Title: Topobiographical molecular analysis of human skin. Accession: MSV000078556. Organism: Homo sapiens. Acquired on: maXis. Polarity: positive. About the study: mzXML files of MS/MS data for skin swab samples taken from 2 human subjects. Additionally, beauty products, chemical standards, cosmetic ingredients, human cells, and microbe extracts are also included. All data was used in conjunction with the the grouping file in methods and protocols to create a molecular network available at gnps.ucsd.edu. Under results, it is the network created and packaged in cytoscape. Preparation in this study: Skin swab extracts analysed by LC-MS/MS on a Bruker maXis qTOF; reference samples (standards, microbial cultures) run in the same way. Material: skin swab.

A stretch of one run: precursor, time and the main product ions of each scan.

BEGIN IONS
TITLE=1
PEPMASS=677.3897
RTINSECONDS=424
133.087 204
142.939 365
239.085 440
243.145 161
283.111 236
337.104 296
365.136 494
366.136 296
377.266 193
415.250 236
557.402 999
558.406 371
559.407 166
575.411 183
577.416 231
597.390 166
597.455 408
598.466 193
END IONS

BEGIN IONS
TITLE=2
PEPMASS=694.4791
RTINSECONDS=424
133.090 80
146.097 68
187.165 68
210.829 65
231.006 71
258.162 71
276.146 65
311.290 68
337.104 138
338.104 117
597.463 74
598.478 80
614.481 999
615.482 366
616.489 154
619.440 301
649.417 77
692.511 68
END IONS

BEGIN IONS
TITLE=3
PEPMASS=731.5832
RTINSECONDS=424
209.155 89
232.198 81
251.176 94
274.177 85
288.178 119
298.278 94
307.977 89
325.275 81
373.901 119
377.266 999
378.269 332
569.316 85
633.480 85
634.468 111
635.409 293
636.408 166
729.538 94
731.577 85
END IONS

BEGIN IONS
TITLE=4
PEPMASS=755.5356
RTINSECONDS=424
109.103 79
124.029 87
163.082 79
215.165 115
259.044 87
281.248 95
333.153 75
365.137 103
366.149 79
378.285 95
658.506 959
659.515 560
660.518 170
663.465 999
664.461 87
726.400 87
737.566 79
752.413 99
END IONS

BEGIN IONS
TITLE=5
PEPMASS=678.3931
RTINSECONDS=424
133.020 151
239.094 207
281.250 151
283.109 214
337.103 270
338.109 245
353.268 371
365.140 685
366.141 490
382.248 144
415.244 151
488.297 157
557.402 999
597.456 182
598.453 151
674.504 144
675.465 189
676.405 151
END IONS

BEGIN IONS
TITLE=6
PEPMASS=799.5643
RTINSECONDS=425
99.045 77
135.122 59
144.117 57
213.198 64
281.244 123
282.250 99
445.323 55
465.192 57
473.258 55
685.514 72
702.537 999
703.541 349
704.536 123
705.571 57
706.551 55
707.492 542
783.548 191
784.547 64
END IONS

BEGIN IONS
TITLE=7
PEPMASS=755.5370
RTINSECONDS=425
206.881 69
214.176 60
233.066 58
281.245 135
303.701 69
341.783 71
359.239 82
426.286 58
427.207 170
428.208 71
510.403 58
591.356 69
658.505 999
659.514 401
660.510 137
663.465 467
753.485 71
754.034 60
END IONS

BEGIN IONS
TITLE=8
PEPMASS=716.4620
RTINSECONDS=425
129.970 125
212.046 109
282.191 73
311.165 162
313.275 132
314.285 92
320.125 73
342.258 76
365.262 105
377.265 244
402.208 122
601.432 158
619.439 999
620.443 462
621.443 132
636.417 73
640.440 79
697.477 86
END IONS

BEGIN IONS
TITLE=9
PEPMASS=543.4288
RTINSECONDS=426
102.068 256
133.086 350
147.113 197
155.094 213
218.099 197
350.688 239
399.224 197
492.363 350
492.899 316
494.836 222
495.339 256
497.313 598
534.882 999
535.384 555
535.887 512
537.359 444
540.444 231
541.411 213
END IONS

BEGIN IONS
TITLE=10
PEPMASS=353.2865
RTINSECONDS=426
112.028 478
125.096 434
133.101 565
148.983 521
161.128 456
169.191 478
175.150 434
176.061 543
181.160 434
211.097 413
212.127 456
237.143 999
245.226 500
295.186 413
313.298 934
314.297 521
330.108 500
338.337 413
END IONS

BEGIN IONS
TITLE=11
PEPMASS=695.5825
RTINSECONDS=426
155.101 31
253.104 35
351.291 32
353.264 294
354.271 57
355.278 45
356.700 31
359.746 34
362.771 34
365.139 51
365.265 999
366.267 234
367.269 61
470.382 34
531.329 34
602.885 37
614.479 32
615.493 42
END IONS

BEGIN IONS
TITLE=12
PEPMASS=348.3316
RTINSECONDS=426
95.086 52
109.100 110
110.103 71
111.114 58
121.029 87
137.131 89
153.166 58
155.184 73
231.141 87
239.237 351
240.241 60
245.197 55
257.251 115
258.210 66
265.247 55
313.273 999
314.272 189
331.279 89
END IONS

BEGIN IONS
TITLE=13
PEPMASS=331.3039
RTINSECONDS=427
95.084 92
105.034 163
109.101 139
123.115 135
125.098 64
125.132 90
137.133 83
149.060 645
150.066 64
151.147 61
221.226 118
239.237 567
240.237 132
257.248 168
275.256 87
313.274 999
314.276 371
315.276 92
END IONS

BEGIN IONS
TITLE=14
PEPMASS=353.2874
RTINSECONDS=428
115.040 666
132.998 766
138.983 799
157.018 733
199.030 666
200.007 700
200.999 666
217.032 666
219.030 733
221.160 799
223.080 700
306.148 666
308.146 666
309.138 733
313.289 700
321.275 700
331.301 666
351.241 999
END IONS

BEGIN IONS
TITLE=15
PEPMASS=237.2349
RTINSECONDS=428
95.084 214
107.086 311
109.101 156
113.096 156
121.100 305
125.099 266
125.147 149
127.110 233
135.116 674
137.131 402
141.122 175
149.133 966
163.073 266
163.150 162
195.175 169
219.211 999
219.257 156
220.214 149
END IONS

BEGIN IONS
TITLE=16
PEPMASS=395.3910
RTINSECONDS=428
95.084 385
105.070 417
107.084 597
117.071 434
131.083 409
133.100 663
141.112 696
145.101 917
147.116 557
149.132 491
157.100 401
159.115 999
161.132 393
187.147 385
213.161 459
241.192 459
255.208 712
302.293 393
END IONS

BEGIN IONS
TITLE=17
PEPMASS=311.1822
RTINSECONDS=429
105.065 227
115.053 118
118.078 196
131.047 113
135.045 999
136.047 196
141.094 196
146.074 407
149.020 113
151.067 206
151.113 175
161.096 679
162.099 515
170.986 108
199.005 113
253.244 154
294.182 175
309.128 201
END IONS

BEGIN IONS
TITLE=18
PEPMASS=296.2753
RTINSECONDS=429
111.079 143
123.117 143
135.116 236
137.132 133
139.110 416
143.105 127
149.135 276
153.126 214
163.147 341
167.143 195
185.156 155
199.164 171
219.210 924
220.214 152
237.221 999
238.223 220
255.230 310
257.247 316
END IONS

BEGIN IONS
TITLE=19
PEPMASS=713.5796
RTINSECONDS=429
110.957 101
115.110 253
117.090 169
173.154 999
174.154 202
175.165 89
177.094 114
220.147 101
231.193 497
232.197 169
233.175 101
281.242 143
291.214 190
369.268 105
378.250 93
387.262 93
405.336 105
427.208 122
END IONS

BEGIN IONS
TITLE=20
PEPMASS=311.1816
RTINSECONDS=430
103.055 266
105.069 800
107.082 222
118.040 211
118.078 600
121.097 211
135.043 999
136.048 555
138.052 222
146.073 699
161.098 933
162.064 233
162.099 555
173.156 244
179.067 389
201.029 233
255.101 311
294.285 233
END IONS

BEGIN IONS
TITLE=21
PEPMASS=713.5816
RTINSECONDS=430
115.112 231
116.118 99
117.093 178
146.097 119
159.135 97
173.154 999
174.159 135
175.130 89
175.161 69
231.196 310
232.199 119
233.177 198
249.206 97
289.242 74
314.209 66
340.249 107
345.213 97
368.185 76
END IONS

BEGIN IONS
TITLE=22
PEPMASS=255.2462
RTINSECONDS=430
95.085 180
97.064 226
107.085 210
109.101 274
121.101 310
123.118 209
125.096 293
135.116 566
139.113 270
149.132 442
153.127 415
163.148 477
167.144 346
177.164 197
181.159 249
219.211 999
220.213 188
237.221 479
END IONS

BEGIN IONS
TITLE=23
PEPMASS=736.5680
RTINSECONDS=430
142.940 333
155.042 303
212.133 348
230.146 303
231.196 333
241.052 303
272.186 379
295.230 318
357.211 303
377.307 318
403.275 439
412.267 318
429.276 303
447.205 303
555.299 318
732.574 878
733.577 999
734.440 424
END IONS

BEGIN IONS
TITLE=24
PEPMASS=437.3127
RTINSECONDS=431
131.010 574
133.085 999
142.997 574
145.104 600
166.090 550
167.036 525
181.002 550
201.024 550
204.023 525
215.047 600
260.031 600
307.228 525
310.137 849
326.148 799
381.313 525
419.312 749
427.301 600
435.270 525
END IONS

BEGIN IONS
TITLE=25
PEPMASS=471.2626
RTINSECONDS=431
97.943 628
112.087 999
127.992 600
138.101 742
139.049 600
148.120 685
155.944 628
188.108 714
199.170 714
200.170 799
235.169 685
257.078 971
279.212 628
297.242 628
311.160 628
359.778 771
411.323 657
438.290 714
END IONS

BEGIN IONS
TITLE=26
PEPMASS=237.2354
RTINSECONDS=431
95.085 450
107.085 182
109.101 255
111.084 166
111.119 109
121.102 339
123.117 212
125.093 171
125.130 111
135.116 505
137.133 164
139.114 109
149.132 573
163.149 266
177.163 177
219.211 999
220.214 332
221.213 114
END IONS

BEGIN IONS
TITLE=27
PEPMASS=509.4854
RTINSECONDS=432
97.065 55
107.086 102
121.101 90
123.114 62
129.092 75
143.106 73
149.131 55
157.120 60
181.165 89
185.154 123
219.211 447
220.212 74
237.220 822
238.223 144
255.231 999
256.234 168
473.432 55
507.326 118
END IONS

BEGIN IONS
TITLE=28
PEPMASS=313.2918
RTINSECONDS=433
103.052 146
103.075 146
105.035 313
105.069 182
118.077 248
123.118 168
135.044 277
136.106 175
137.031 175
146.073 160
149.061 540
149.132 219
159.138 175
161.094 773
162.099 299
239.240 262
276.263 219
311.166 999
END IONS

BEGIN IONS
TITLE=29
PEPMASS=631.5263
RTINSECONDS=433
299.194 47
301.213 250
302.217 72
304.261 59
305.261 32
311.188 28
329.238 20
350.249 20
353.267 999
354.269 249
355.273 27
550.361 28
551.368 26
END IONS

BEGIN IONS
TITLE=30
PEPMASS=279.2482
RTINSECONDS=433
95.085 225
107.087 457
109.100 208
121.101 270
131.083 194
135.081 427
135.117 236
149.096 999
149.132 202
153.089 502
163.112 323
167.107 393
219.210 732
220.217 194
243.210 303
261.222 769
262.227 247
265.254 208
END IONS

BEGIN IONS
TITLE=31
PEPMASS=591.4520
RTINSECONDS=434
107.085 38
135.115 36
177.168 36
226.882 32
301.212 365
302.217 109
303.227 32
304.265 36
308.148 58
326.149 35
369.293 55
370.293 32
411.362 999
412.366 431
413.375 87
429.374 69
430.374 52
449.253 51
END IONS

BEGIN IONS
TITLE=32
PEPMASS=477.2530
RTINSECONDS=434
105.067 386
106.072 386
109.064 403
137.133 403
145.063 368
149.102 421
149.130 438
165.128 508
182.998 456
183.218 368
187.149 473
214.165 386
269.245 999
281.262 368
321.275 368
391.287 491
423.366 403
454.750 386
END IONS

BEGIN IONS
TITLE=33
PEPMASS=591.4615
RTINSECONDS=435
144.955 92
161.093 96
197.122 92
219.208 100
283.248 113
298.251 96
301.213 155
363.173 92
369.299 259
370.301 251
411.361 999
412.367 619
429.372 242
449.248 280
450.263 130
519.305 163
589.371 159
589.422 121
END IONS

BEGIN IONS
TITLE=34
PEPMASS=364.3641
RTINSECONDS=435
99.044 297
109.103 328
127.146 312
134.089 343
139.071 328
151.098 593
193.988 359
195.125 312
197.058 375
203.076 343
243.093 250
282.252 359
317.193 780
347.317 999
349.298 265
362.303 281
END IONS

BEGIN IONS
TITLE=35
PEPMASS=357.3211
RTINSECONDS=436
105.033 259
107.084 138
109.103 133
111.112 105
135.116 202
163.076 651
165.164 206
183.173 121
247.241 999
248.246 125
265.252 712
266.253 154
281.254 170
339.290 825
340.289 239
355.185 117
355.259 105
355.287 198
END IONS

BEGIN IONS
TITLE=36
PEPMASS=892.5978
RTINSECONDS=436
121.062 68
143.082 70
215.161 62
361.281 73
364.342 97
369.297 999
370.303 206
387.298 92
441.339 65
449.254 666
450.260 162
452.168 73
471.237 414
472.258 103
477.337 68
494.318 81
775.587 68
817.539 81
END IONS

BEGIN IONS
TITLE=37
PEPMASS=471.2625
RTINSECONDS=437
105.071 418
121.106 400
132.009 454
144.934 490
180.970 418
191.191 454
205.192 363
213.168 400
217.140 436
295.251 381
303.229 381
329.192 400
363.165 418
365.321 400
391.343 999
409.195 436
468.370 563
468.444 400
END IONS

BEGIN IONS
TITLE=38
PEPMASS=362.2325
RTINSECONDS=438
105.033 199
151.058 37
163.075 243
164.079 47
176.062 119
177.069 220
178.075 59
202.068 99
203.073 373
204.081 340
205.083 71
207.088 40
232.076 878
233.078 139
250.086 999
251.090 194
327.293 42
328.292 35
END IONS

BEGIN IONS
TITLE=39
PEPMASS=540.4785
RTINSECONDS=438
133.085 241
177.111 169
221.136 70
241.256 65
265.164 48
285.276 89
309.190 56
327.203 248
329.305 87
330.308 51
413.324 901
414.326 293
457.351 101
493.285 154
494.282 53
523.420 999
524.425 293
525.428 110
END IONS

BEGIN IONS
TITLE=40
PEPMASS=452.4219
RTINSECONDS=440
125.136 23
131.090 20
133.086 184
151.095 39
177.111 103
177.142 21
195.121 30
221.137 59
239.149 484
239.231 21
240.148 47
241.251 38
285.276 75
347.314 27
435.367 999
436.371 256
437.373 70
450.302 26
END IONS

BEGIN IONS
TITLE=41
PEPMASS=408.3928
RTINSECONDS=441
93.070 53
107.067 131
117.092 55
133.084 181
141.162 91
151.095 98
152.098 65
153.065 65
177.111 194
195.121 662
197.228 98
199.215 65
237.157 55
258.044 58
265.251 133
285.278 123
391.341 999
392.347 365
END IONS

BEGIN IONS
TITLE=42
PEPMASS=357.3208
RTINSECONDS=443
91.060 82
93.068 89
105.035 120
109.101 127
118.085 409
121.100 244
126.134 127
135.115 292
163.076 553
177.164 175
213.182 106
239.241 89
247.242 690
248.244 168
265.253 999
266.254 233
339.288 666
340.290 148
END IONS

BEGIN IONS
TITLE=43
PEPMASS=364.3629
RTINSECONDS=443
111.120 42
127.146 32
133.084 192
134.087 50
141.160 37
151.096 999
152.098 48
153.102 34
169.104 32
197.227 53
235.250 32
241.260 40
243.095 40
285.282 78
303.287 47
347.316 857
348.317 315
348.398 32
END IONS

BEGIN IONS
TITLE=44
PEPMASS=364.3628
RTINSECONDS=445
95.088 161
109.099 135
111.112 142
116.984 135
126.128 142
139.150 142
142.937 148
151.096 999
166.167 135
233.081 142
235.241 239
253.254 612
254.257 180
327.292 690
328.292 187
345.287 142
347.313 445
348.317 245
END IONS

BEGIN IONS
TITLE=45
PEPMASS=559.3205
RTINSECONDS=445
107.020 314
142.938 999
144.943 290
169.070 255
175.131 337
193.044 255
227.182 290
239.151 279
266.106 255
311.294 325
385.254 267
435.312 418
437.168 279
440.340 592
455.337 755
479.327 418
480.431 337
535.388 290
END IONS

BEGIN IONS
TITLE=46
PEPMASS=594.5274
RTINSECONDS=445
145.123 999
146.127 236
199.123 44
201.091 56
217.131 45
217.181 436
271.266 44
289.238 303
290.239 83
309.276 45
361.298 71
433.358 89
457.345 74
505.416 93
553.427 42
577.466 130
578.473 64
592.374 42
END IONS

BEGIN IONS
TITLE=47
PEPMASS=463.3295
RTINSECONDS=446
107.966 740
149.021 703
183.103 962
265.163 999
268.140 740
272.238 888
325.196 814
383.298 703
384.314 629
427.316 666
434.188 740
460.383 592
461.320 777
END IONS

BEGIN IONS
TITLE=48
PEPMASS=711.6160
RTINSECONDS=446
133.086 111
287.170 87
295.265 74
323.889 90
344.240 84
367.283 999
368.289 322
369.299 74
405.301 77
443.752 74
484.356 97
536.424 97
549.376 77
561.898 77
578.681 77
628.493 90
669.459 84
670.456 77
END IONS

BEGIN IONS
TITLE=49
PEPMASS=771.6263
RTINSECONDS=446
115.110 188
116.113 105
118.100 55
173.154 999
174.157 195
175.136 112
189.146 126
191.161 59
231.196 440
232.200 67
233.174 100
289.237 183
347.276 157
349.259 109
365.281 57
677.475 86
678.496 71
724.504 59
END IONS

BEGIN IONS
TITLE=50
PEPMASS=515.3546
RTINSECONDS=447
121.101 65
133.085 75
177.094 143
177.158 75
196.129 75
239.150 218
263.098 75
263.156 65
285.280 103
371.259 65
429.301 75
429.725 84
435.369 999
436.371 405
437.375 93
477.172 75
512.346 68
513.351 152
END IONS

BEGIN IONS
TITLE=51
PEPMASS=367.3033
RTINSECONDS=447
135.088 41
135.118 36
149.982 40
185.015 43
195.078 38
210.142 45
219.035 36
227.062 38
243.105 47
307.196 36
325.135 49
325.205 40
334.239 36
337.219 36
338.213 38
343.185 81
347.245 36
365.137 999
END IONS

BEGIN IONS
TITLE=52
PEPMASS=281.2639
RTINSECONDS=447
97.101 111
109.099 195
111.116 185
133.102 174
147.117 153
151.113 197
161.131 290
163.147 151
165.126 113
175.149 139
176.151 139
179.138 141
189.164 157
221.228 160
245.226 999
246.227 191
263.239 619
264.241 145
END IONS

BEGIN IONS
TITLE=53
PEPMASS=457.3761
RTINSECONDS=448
105.071 463
141.110 242
144.114 210
149.024 263
149.138 210
187.095 999
189.096 242
199.025 231
269.245 252
300.284 389
301.302 389
307.095 221
311.254 389
312.275 316
313.264 221
361.332 337
419.124 368
423.315 273
END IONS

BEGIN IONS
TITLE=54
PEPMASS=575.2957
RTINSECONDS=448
129.051 217
185.123 217
196.023 226
197.007 236
309.277 339
313.271 236
325.208 236
326.208 207
399.319 207
417.299 207
479.394 566
491.294 349
496.416 999
522.375 217
569.913 236
573.235 245
573.308 330
573.438 236
END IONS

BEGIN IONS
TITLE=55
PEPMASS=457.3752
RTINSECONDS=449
109.024 564
131.104 615
138.986 538
141.905 564
143.104 487
151.097 538
223.035 487
235.137 564
251.166 564
283.260 999
284.256 512
300.285 512
301.290 512
304.949 487
314.306 461
397.244 487
415.197 564
455.360 794
END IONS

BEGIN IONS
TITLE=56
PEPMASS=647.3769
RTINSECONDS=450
144.941 377
149.130 328
169.016 328
177.055 377
191.084 344
195.064 999
239.086 360
251.182 360
283.112 623
289.161 360
290.271 377
317.038 360
317.300 344
337.096 344
501.380 426
527.391 426
528.391 606
629.389 475
END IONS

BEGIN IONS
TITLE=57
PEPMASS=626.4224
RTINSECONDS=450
119.084 82
149.097 72
198.106 79
233.178 69
355.792 69
414.328 66
474.739 66
501.375 914
502.380 393
503.385 82
504.385 82
544.340 72
545.403 999
546.410 411
547.408 79
575.466 66
585.348 72
624.486 72
END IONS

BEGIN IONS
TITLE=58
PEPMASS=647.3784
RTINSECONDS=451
142.938 190
151.033 108
195.062 116
221.079 99
239.089 148
265.103 275
287.152 105
309.131 125
325.205 99
347.255 167
348.247 131
483.362 111
524.450 165
527.392 999
528.392 301
529.404 165
543.384 105
567.385 142
END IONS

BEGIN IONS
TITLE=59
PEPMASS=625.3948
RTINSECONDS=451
121.064 23
146.123 22
283.265 21
487.775 24
501.378 483
502.381 175
503.378 36
524.430 45
542.456 23
544.744 20
545.306 25
545.402 999
546.406 348
547.406 86
578.351 20
END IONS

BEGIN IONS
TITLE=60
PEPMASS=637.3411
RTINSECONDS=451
147.119 526
199.120 207
200.038 192
215.158 163
221.136 207
239.043 385
241.200 170
246.166 170
337.025 999
338.029 274
393.088 281
501.376 674
502.372 178
561.382 170
581.245 607
583.255 178
595.478 200
635.410 229
END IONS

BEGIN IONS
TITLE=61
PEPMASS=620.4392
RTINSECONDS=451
123.081 40
133.084 67
152.007 41
153.090 38
177.121 41
179.066 40
298.255 41
327.198 38
468.276 38
498.370 40
523.420 391
524.422 157
539.389 38
540.448 999
541.450 591
542.453 83
543.453 48
545.406 299
END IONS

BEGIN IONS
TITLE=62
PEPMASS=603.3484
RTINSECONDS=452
142.938 546
177.113 196
221.070 196
237.073 278
239.085 169
265.103 158
266.106 213
285.278 224
325.202 251
327.203 366
328.204 196
329.307 175
435.306 158
483.367 300
485.371 235
499.359 224
523.421 999
524.425 262
END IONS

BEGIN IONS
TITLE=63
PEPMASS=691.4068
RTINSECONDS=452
140.079 72
142.939 247
165.143 75
239.088 164
265.102 155
283.110 122
366.153 72
391.280 119
479.333 119
527.387 69
563.379 94
569.516 78
571.419 999
572.418 413
573.426 114
590.431 117
591.438 111
611.476 75
END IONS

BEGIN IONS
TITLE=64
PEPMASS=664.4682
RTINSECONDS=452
177.112 40
179.127 38
183.011 57
186.125 43
221.136 46
265.166 38
337.106 64
366.302 38
401.288 43
499.259 38
567.446 358
568.471 184
584.473 999
585.474 583
586.479 93
589.426 416
662.343 46
662.490 46
END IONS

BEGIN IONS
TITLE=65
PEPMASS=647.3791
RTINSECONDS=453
142.938 257
177.110 86
195.060 164
221.073 99
221.136 86
239.086 296
243.121 97
265.104 118
287.148 141
303.230 149
329.304 93
527.392 999
528.398 389
529.399 118
543.382 133
567.390 130
567.445 200
568.474 303
END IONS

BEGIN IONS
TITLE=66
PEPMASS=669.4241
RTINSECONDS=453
283.264 107
284.265 64
545.402 82
546.405 32
568.451 25
569.490 28
584.478 32
585.473 30
586.481 55
587.487 24
589.429 999
590.433 409
591.433 62
653.482 36
END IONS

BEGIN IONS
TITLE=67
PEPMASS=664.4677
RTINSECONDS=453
133.085 37
137.133 22
221.135 21
337.106 22
441.134 21
486.165 24
534.818 27
567.445 244
568.459 95
569.469 68
570.482 21
582.283 21
584.474 999
585.478 339
586.478 96
589.429 341
661.447 44
662.286 24
END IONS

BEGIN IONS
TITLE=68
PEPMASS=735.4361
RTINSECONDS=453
142.938 124
239.084 126
283.112 101
287.139 83
332.180 69
375.190 67
612.501 62
615.443 999
616.446 294
633.455 119
634.461 271
635.460 260
636.466 71
647.345 62
655.500 90
731.566 94
732.495 62
732.553 113
END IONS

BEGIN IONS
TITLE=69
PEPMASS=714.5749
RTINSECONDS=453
133.086 82
213.229 80
283.263 183
284.269 94
299.298 64
381.206 92
589.430 752
590.430 332
591.356 69
629.496 76
630.500 71
633.458 999
634.458 390
635.464 119
647.334 94
669.384 66
712.011 87
712.506 71
END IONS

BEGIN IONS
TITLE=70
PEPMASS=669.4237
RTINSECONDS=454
283.263 160
284.265 33
545.404 29
568.451 24
584.476 24
585.478 48
586.477 36
589.428 999
590.432 246
591.437 60
653.473 20
END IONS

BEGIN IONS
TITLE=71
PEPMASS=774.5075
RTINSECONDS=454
659.470 57
673.527 21
674.539 28
677.480 999
678.485 402
679.487 88
691.362 41
END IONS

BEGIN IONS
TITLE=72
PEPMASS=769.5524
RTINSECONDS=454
117.096 39
133.081 63
145.010 39
175.129 37
224.073 44
385.277 39
397.252 48
509.362 39
565.395 39
656.484 39
671.742 43
672.526 999
673.533 406
674.535 82
677.481 921
678.475 72
743.074 43
752.518 50
END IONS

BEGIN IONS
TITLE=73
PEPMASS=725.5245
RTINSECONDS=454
107.049 41
138.965 43
212.133 41
260.098 45
277.999 45
365.139 47
398.204 43
550.238 49
576.259 51
611.486 72
628.501 696
629.503 243
630.492 43
633.456 999
634.457 72
649.424 64
650.438 41
694.454 43
END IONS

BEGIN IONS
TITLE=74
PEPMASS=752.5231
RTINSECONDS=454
91.050 103
141.087 95
173.152 143
243.180 103
290.966 87
303.219 87
365.788 87
419.296 99
438.307 99
628.498 103
655.493 174
656.535 317
672.526 999
673.527 472
674.547 147
677.478 123
692.381 139
711.443 91
END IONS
